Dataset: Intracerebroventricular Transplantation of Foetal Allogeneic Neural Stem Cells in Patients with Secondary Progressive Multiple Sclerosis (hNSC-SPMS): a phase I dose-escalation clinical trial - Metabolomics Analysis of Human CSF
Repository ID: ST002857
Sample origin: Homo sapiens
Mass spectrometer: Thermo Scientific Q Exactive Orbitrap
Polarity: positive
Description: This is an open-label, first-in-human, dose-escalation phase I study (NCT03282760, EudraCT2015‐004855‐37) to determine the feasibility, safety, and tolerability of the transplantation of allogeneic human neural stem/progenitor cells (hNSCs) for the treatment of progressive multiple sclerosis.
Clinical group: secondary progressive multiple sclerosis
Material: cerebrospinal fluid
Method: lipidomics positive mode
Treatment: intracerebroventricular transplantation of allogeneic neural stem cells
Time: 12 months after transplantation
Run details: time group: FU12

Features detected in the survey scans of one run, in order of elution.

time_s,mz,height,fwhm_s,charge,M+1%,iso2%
259,378.218,5.8e4,80,-,-,-
259,417.132,3.8e4,51,-,-,-
259,184.170,3.5e4,85,-,-,-
259,413.232,3.0e4,77,-,-,-
259,538.317,2.4e4,74,-,-,-
259,394.346,2.0e4,74,-,-,-
259,343.295,1.7e4,30,-,-,-
259,614.483,1.7e4,18,-,-,-
259,452.395,1.5e4,73,-,-,-
259,329.175,1.5e4,40,-,-,-
259,590.426,1.3e4,27,-,-,-
259,197.129,1.3e4,10,-,-,-
260,155.154,2.6e5,91,-,-,-
260,526.317,1.9e5,82,-,-,-
260,262.150,1.6e5,52,-,-,-
260,477.189,7.6e4,56,-,-,-
260,220.103,7.5e4,51,-,-,-
260,204.090,6.1e4,50,-,-,-
260,290.269,3.7e4,95,-,-,-
260,238.105,2.8e4,47,-,-,-
260,643.346,2.8e4,78,-,-,-
260,438.142,2.3e4,56,-,-,-
260,304.079,1.8e4,23,-,-,-
260,493.101,1.8e4,42,-,-,-
260,379.202,1.5e4,42,-,-,-
260,556.442,1.4e4,9,-,-,-
260,284.047,1.3e4,9,-,-,-
262,435.142,1.5e5,56,-,-,-
262,441.176,4.2e4,53,-,-,-
262,479.186,3.2e4,53,-,-,-
262,501.233,3.0e4,47,-,-,-
262,444.150,1.9e4,47,-,-,-
262,285.067,1.6e4,16,-,-,-
262,266.120,1.5e4,31,-,-,-
262,205.117,1.3e4,9,-,-,-
263,345.099,6.5e4,43,-,-,-
263,504.208,3.3e4,44,-,-,-
263,399.165,2.1e4,43,-,-,-
263,722.507,1.3e4,16,-,-,-
263,220.139,1.3e4,21,-,-,-
